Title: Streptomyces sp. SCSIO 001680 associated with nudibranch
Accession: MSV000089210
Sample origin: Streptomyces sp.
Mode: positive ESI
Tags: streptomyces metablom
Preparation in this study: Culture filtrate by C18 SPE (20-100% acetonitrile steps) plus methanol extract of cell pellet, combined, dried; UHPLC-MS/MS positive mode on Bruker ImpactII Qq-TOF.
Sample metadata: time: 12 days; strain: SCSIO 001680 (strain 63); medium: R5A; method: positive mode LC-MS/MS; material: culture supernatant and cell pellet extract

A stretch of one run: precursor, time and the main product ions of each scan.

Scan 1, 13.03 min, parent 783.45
Mass	abundance
109.14	226
123.15	263
137.12	652
139.14	186
149.15	212
179.16	310
263.19	999
331.21	439
363.23	210
783.45	211

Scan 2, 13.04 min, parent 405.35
Mass	abundance
81.16	268
95.17	492
109.18	557
121.17	385
135.18	369
149.19	285
161.19	164
189.21	137
343.32	302
361.32	999

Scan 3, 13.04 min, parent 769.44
Mass	abundance
109.18	198
123.15	229
137.12	386
139.14	144
149.15	224
179.16	186
263.19	999
643.38	135
707.43	158
769.44	165

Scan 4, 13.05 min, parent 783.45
Mass	abundance
109.14	229
123.15	278
137.12	724
139.14	204
149.15	235
179.15	343
263.19	999
331.21	541
363.23	228
783.45	188

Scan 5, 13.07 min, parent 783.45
Mass	abundance
109.18	218
123.15	279
137.12	703
139.14	203
149.15	216
179.16	353
263.19	999
331.21	500
363.23	238
783.45	194

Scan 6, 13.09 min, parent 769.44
Mass	abundance
109.14	235
125.16	158
137.12	448
139.14	157
149.15	157
245.19	133
263.19	999
317.19	152
643.38	183
769.43	132

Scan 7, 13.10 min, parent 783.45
Mass	abundance
109.14	256
123.15	309
137.12	696
139.14	204
149.15	221
179.16	334
263.19	999
331.21	471
363.23	211
783.45	241

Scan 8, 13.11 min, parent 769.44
Mass	abundance
109.14	319
123.15	161
125.16	211
137.12	601
139.14	234
149.15	205
153.11	167
165.14	165
263.19	999
317.19	159

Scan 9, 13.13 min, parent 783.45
Mass	abundance
109.14	257
123.15	262
137.12	693
139.14	235
149.15	224
179.16	306
263.19	999
331.21	360
721.45	234
783.45	232

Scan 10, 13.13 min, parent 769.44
Mass	abundance
109.14	236
123.15	143
125.16	186
137.12	499
139.14	194
149.15	181
153.11	156
263.19	999
317.19	167
643.38	189

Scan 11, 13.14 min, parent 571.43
Mass	abundance
84.13	265
98.14	588
115.16	720
130.12	578
144.13	633
161.15	999
341.26	262
355.27	764
373.28	381
571.43	857

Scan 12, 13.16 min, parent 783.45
Mass	abundance
109.14	263
123.15	313
137.12	698
139.14	227
149.15	225
179.15	315
263.19	999
331.21	381
721.45	239
783.45	250
